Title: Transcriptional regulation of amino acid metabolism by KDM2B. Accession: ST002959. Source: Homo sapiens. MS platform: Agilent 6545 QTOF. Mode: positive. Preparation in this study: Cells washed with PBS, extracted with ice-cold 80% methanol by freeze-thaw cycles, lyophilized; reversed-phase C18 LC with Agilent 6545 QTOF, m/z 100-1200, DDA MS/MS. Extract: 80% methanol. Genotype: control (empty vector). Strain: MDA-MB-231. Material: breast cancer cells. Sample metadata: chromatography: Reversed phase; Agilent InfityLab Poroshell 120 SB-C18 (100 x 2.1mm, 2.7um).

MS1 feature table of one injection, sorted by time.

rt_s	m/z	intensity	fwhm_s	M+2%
75	500.7792	4.5e5	5	-
75	425.9328	3.9e5	3	-
75	742.9164	3.6e5	2	-
75	644.9407	3.6e5	3	-
75	442.8201	3.5e5	5	-
75	514.0274	3.5e5	3	-
75	562.9282	3.4e5	3	-
75	279.0465	2.9e5	3	-
75	627.8949	2.7e5	3	-
75	423.9900	2.6e5	7	-
75	764.8972	2.3e5	3	-
75	560.8844	2.0e5	4	-
75	183.0860	1.6e5	4	-
76	85.0288	1.2e6	7	-
76	480.8417	1.0e6	3	-
76	338.9011	9.4e5	3	-
76	112.9999	8.4e5	5	-
76	622.7828	7.0e5	3	-
76	398.8393	6.9e5	3	-
76	420.9866	5.6e5	3	-
76	649.8760	5.1e5	3	-
76	600.7997	4.7e5	3	-
76	469.8966	4.3e5	4	-
76	458.8591	4.2e5	3	-
76	186.9999	3.1e5	4	-
76	378.0680	3.0e5	4	-
76	168.0320	2.6e5	5	-
76	791.8163	2.6e5	3	-
76	543.9485	2.5e5	3	-
76	742.7389	2.5e5	3	-
76	589.8544	2.5e5	3	-
76	540.9473	2.3e5	3	-
76	644.7623	2.1e5	3	-
76	524.8052	2.1e5	4	-
76	420.8199	2.0e5	5	-
76	136.0479	1.1e6	4	-
76	245.1347	9.1e5	3	-
76	181.0327	4.2e5	5	-
76	97.0287	3.9e5	5	-
76	271.0529	3.1e5	5	-
76	111.0552	1.9e5	3	-
76	317.2540	1.6e5	3	-
77	180.0862	1.0e6	16	-
77	173.1643	6.4e5	3	-
77	229.1288	5.7e5	3	-
77	315.1416	4.8e5	4	-
77	462.8049	3.7e5	6	-
77	389.1785	3.1e5	3	-
77	520.7636	2.8e5	6	-
77	558.7375	2.6e5	7	-
77	230.9633	2.1e5	4	-
77	264.9102	2.1e5	4	-
78	282.1175	8.5e5	7	-
78	235.0915	5.7e5	6	-
78	494.7408	3.9e5	7	-
78	216.8803	3.5e5	4	-
78	173.0415	2.8e5	7	-
78	218.1131	2.5e5	4	-
78	891.9674	1.6e5	8	-
78	374.7813	6.7e5	7	-
78	398.7602	4.0e5	5	-
78	292.1013	3.4e5	9	-
78	414.4192	2.5e5	24	-
78	355.9876	2.0e5	3	-
78	490.6518	2.0e5	4	-
78	512.7118	2.0e5	3	-
78	522.7608	1.6e5	5	-
79	115.0367	1.2e6	5	-
79	338.8050	8.6e5	5	-
79	354.0763	7.7e5	5	-
79	370.7404	4.2e5	5	-
79	432.7402	4.0e5	6	-
79	518.7185	3.9e5	3	-
79	458.7167	3.1e5	5	-
79	514.6776	3.1e5	3	-
79	172.1521	2.8e5	9	-
79	388.7111	2.4e5	5	-
79	315.9694	2.2e5	5	-
79	474.0345	2.1e5	5	-
79	304.9444	2.1e5	4	-
79	202.0140	2.1e5	5	-
79	572.6358	2.0e5	3	-
79	324.8073	1.8e5	5	-
79	359.9950	1.7e5	2	-
79	255.9658	1.7e5	3	-
80	185.0417	1.2e6	5	-
80	222.0965	4.9e5	7	-
80	426.0065	4.7e5	6	-
80	196.0729	4.5e5	5	-
80	302.0373	3.4e5	5	-
80	362.9845	3.0e5	9	-
80	364.0370	2.7e5	4	-
80	384.9658	2.3e5	7	-
80	390.7085	2.2e5	5	-
80	275.9510	2.0e5	5	-
80	286.2121	2.0e5	2	-
80	412.0348	1.9e5	5	-
80	412.7375	1.7e5	5	-
80	246.1328	1.6e5	5	-
80	386.7144	1.5e5	5	-
